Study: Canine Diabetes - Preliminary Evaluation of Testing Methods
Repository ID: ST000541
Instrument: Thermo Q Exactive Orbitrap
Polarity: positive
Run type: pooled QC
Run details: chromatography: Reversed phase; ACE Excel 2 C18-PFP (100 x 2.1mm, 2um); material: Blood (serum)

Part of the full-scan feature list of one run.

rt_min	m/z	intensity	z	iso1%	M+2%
5.96	189.1229	6.1e5	1	9	-
5.96	200.1276	2.4e5	1	13	-
5.98	90.0551	4.1e5	-	-	-
6.08	125.0708	2.6e5	-	-	-
6.09	137.0456	9.8e5	1	4	-
6.09	269.0873	4.9e5	1	12	-
6.09	135.1013	2.3e5	-	-	-
6.09	116.5464	2.6e5	-	-	-
6.09	152.1278	2.6e5	-	-	-
6.09	248.1486	2.4e5	1	11	-
6.12	70.0125	1.2e6	-	-	-
6.12	251.1053	2.7e5	1	12	-
6.17	122.5470	9.4e5	-	-	-
6.17	171.0648	3.1e5	1	8	-
6.18	171.1124	9.8e5	1	7	-
6.18	183.0509	7.5e5	1	7	-
6.18	113.9636	6.2e5	-	-	-
6.18	144.1017	3.9e5	-	-	-
6.19	156.1379	2.6e5	-	-	-
6.19	241.1539	8.5e5	1	13	-
6.19	82.5371	6.3e5	-	-	-
6.19	158.0026	6.2e5	-	-	-
6.19	180.1011	3.0e5	-	-	-
6.21	82.5370	5.8e5	-	-	-
6.22	111.5407	2.6e5	-	-	-
6.22	89.5067	5.8e5	-	-	-
6.22	165.8643	3.3e5	-	-	-
6.22	250.0378	8.8e5	-	-	-
6.22	77.0382	7.6e5	1	6	-
6.22	166.3086	4.1e5	-	-	-
6.22	165.8606	3.7e5	-	-	-
6.22	79.0539	3.6e5	-	-	-
6.22	210.0506	3.1e5	-	-	-
6.23	70.0125	1.3e6	-	-	-
6.23	194.0886	2.5e5	-	-	-
6.23	171.1023	1.4e6	-	-	-
6.23	107.0488	8.9e5	1	6	-
6.23	263.1049	7.5e5	1	8	-
6.23	91.0534	6.2e5	-	-	-
6.23	132.0033	3.3e5	-	-	-
6.24	104.0615	3.3e5	-	-	-
6.24	151.0349	3.2e5	-	-	-
6.24	190.0852	2.4e5	-	-	-
6.25	211.0571	6.1e5	-	-	-
6.25	131.0812	2.6e5	-	-	-
6.25	158.9610	1.2e6	-	-	-
6.25	171.0642	4.3e5	-	-	-
6.26	79.0178	1.6e6	-	-	-
6.26	99.0138	2.3e5	-	-	-
6.26	102.1276	6.5e5	-	-	-
6.26	162.9977	5.0e5	1	11	-
6.27	118.1226	4.0e5	1	11	-
6.27	88.0232	7.4e5	-	-	-
6.28	100.0327	5.0e5	-	-	-
6.29	90.0551	3.3e5	-	-	-
6.31	161.5970	8.1e5	2	16	-
6.32	183.5279	2.7e5	2	18	-
6.32	152.0703	1.8e6	1	9	-
6.32	204.0412	6.6e5	2	17	-
6.32	328.1017	6.2e5	1	16	-
6.32	345.1283	5.6e5	1	14	-
6.34	169.0968	8.7e5	1	7	-
6.36	167.0560	1.8e6	1	7	-
6.38	212.0912	5.3e5	1	11	-
6.43	152.1278	5.3e5	1	6	-
6.43	135.1013	5.2e5	-	-	-
6.43	117.0908	4.9e5	-	-	-
6.43	116.5463	4.3e5	-	-	-
6.44	146.1172	5.7e5	1	9	-
6.44	144.1016	8.6e5	1	8	-
6.45	219.1333	5.9e5	1	10	-
6.45	219.0791	3.5e5	1	9	-
6.46	229.6391	2.4e5	2	26	-
6.47	123.0802	3.1e5	-	-	-
6.47	192.0650	9.4e5	1	11	-
6.47	128.0542	3.1e5	-	-	-
6.47	136.0755	2.9e5	1	9	-
6.49	202.1433	3.6e5	1	11	-
6.49	184.0399	2.4e5	1	11	-
6.50	186.9558	2.6e5	-	-	-
6.50	82.5371	6.2e5	-	-	-
6.53	216.1225	5.0e5	1	11	-
6.53	193.0467	9.1e5	1	9	-
6.53	188.0912	5.6e5	1	10	-
6.53	171.0642	2.5e5	1	9	-
6.54	167.0560	1.8e6	1	6	-
6.55	170.0444	8.1e5	1	7	-
6.55	99.0138	2.8e5	-	-	-
6.55	99.5122	4.1e5	-	-	-
6.56	285.0822	2.4e5	1	11	-
6.56	143.0393	4.3e5	1	6	-
6.57	187.0937	9.0e5	1	8	-
6.57	165.1120	2.3e5	1	10	-
6.60	246.1441	2.3e5	1	13	-
6.61	171.1124	1.9e6	1	9	-
6.61	194.1171	1.4e6	-	-	-
6.61	144.1016	8.5e5	1	8	-
6.61	125.1072	2.6e5	1	8	-
6.61	150.0490	3.3e5	2	11	-
6.62	219.7113	1.2e6	2	30	-
6.62	127.0752	1.2e6	1	7	-
6.62	145.0856	5.1e5	1	7	-
6.62	167.0674	4.7e5	1	7	-
6.62	133.0463	2.5e5	-	-	-
6.62	162.1121	2.4e5	-	-	-
6.63	158.0809	1.6e6	1	8	-
6.63	276.1434	2.5e5	1	17	-
6.63	134.0445	2.6e5	-	-	-
6.64	240.1798	1.5e6	1	11	-
6.64	212.1487	6.4e5	1	8	-
6.66	262.1641	4.7e5	1	12	-
6.70	146.1172	1.5e6	1	7	-
6.72	283.1029	3.0e5	1	13	-
6.72	151.0611	2.8e5	-	-	-
6.72	202.1432	6.8e5	1	9	-
6.72	305.0847	4.8e5	1	11	-
6.72	367.1490	2.9e5	1	20	-
6.74	233.1258	6.6e5	2	28	-
6.74	247.1282	2.4e5	-	-	-
6.74	240.1011	8.4e5	1	19	-
6.74	262.0832	2.4e5	1	15	-
6.77	260.1484	4.1e5	1	14	-
6.78	237.1571	3.0e5	2	24	-
6.79	141.0907	8.0e5	1	9	-
6.79	189.1229	7.9e5	1	8	-
6.79	177.1117	5.4e5	1	9	-
6.79	159.1012	4.3e5	1	8	-
6.80	138.5544	2.7e5	-	-	-
6.80	115.0752	1.9e6	1	7	-
6.80	127.0463	3.7e5	-	-	-
6.80	286.1026	2.9e5	1	13	-
6.80	154.0608	2.4e5	-	-	-
6.81	233.1489	5.6e5	1	10	-
6.81	157.0832	1.6e6	1	6	-
6.81	89.5067	7.9e5	-	-	-
6.82	138.0911	8.5e5	1	8	-
6.82	180.1590	2.3e5	-	-	-
6.83	140.5378	4.9e5	-	-	-
6.83	119.5227	3.3e5	-	-	-
6.83	160.5491	3.0e5	2	21	-
6.83	113.0595	1.7e6	1	5	-
6.83	189.1017	9.2e5	1	17	-
6.83	238.0380	5.2e5	1	8	-
6.83	123.0439	4.9e5	1	7	-
6.83	204.1225	4.7e5	1	10	-
6.83	178.0382	3.4e5	2	12	-
6.83	254.0102	2.9e5	1	13	-
6.83	128.5281	1.5e6	-	-	-
6.83	137.5334	3.9e5	-	-	-
6.83	149.0412	3.2e5	-	-	-
6.87	180.1015	3.4e5	1	10	-
6.87	122.0963	2.4e5	-	-	-
6.88	145.0349	1.3e6	-	-	-
6.89	82.0221	3.7e5	-	-	-
6.89	221.0914	4.4e5	1	13	6
6.91	111.0437	3.2e5	-	-	-
6.91	129.0546	3.2e5	1	7	-
6.91	225.0727	6.8e5	1	11	-
6.91	162.0490	5.8e5	2	15	-
6.91	150.5411	3.1e5	2	12	-
6.92	203.0909	9.8e5	1	10	-
6.92	141.5358	7.4e5	-	-	-
6.92	220.1174	6.7e5	1	11	-
6.92	149.0594	2.4e5	-	-	-
6.94	183.0988	4.1e5	1	11	-
6.94	143.1064	3.8e5	1	9	-
6.95	230.1856	6.7e5	1	11	-
6.95	212.2059	3.5e5	-	-	-
6.95	173.0805	2.7e5	-	-	-
6.96	130.0649	3.5e5	-	-	-
6.96	231.1332	3.4e5	1	15	-
6.96	189.1017	5.9e5	1	14	-
6.96	311.1228	3.0e5	1	16	-
6.97	261.1436	2.8e5	1	15	-
6.98	261.0118	1.2e6	1	9	33
6.98	151.0396	1.1e6	2	11	-
6.98	271.0406	8.6e5	1	8	-
6.98	241.0713	3.7e5	2	20	-
6.98	179.5387	2.6e5	-	-	-
6.98	160.0446	1.8e6	2	12	-
6.98	192.0658	2.9e5	2	17	-
6.98	182.0685	2.8e5	-	-	-
6.98	222.0979	2.7e5	-	-	-
6.98	306.0500	2.3e5	-	-	-
6.99	160.0965	7.4e5	1	7	-
6.99	159.0256	2.9e5	2	14	-
6.99	195.1124	1.0e6	1	11	-
6.99	232.0268	5.4e5	1	10	5
7.00	231.1697	9.5e5	1	13	-
7.01	178.1222	4.7e5	-	-	-
7.02	99.0138	2.9e5	-	-	-
7.03	312.1292	2.6e5	-	-	-
7.03	134.5378	2.3e5	-	-	-
7.04	129.0545	1.1e6	1	7	-
7.04	111.0437	7.2e5	1	7	-
7.04	147.0649	4.5e5	1	6	23
7.04	122.5281	4.8e5	-	-	-
7.04	136.5388	6.9e5	-	-	-
7.05	174.0522	2.4e5	-	-	-
7.05	136.0729	3.7e5	-	-	-
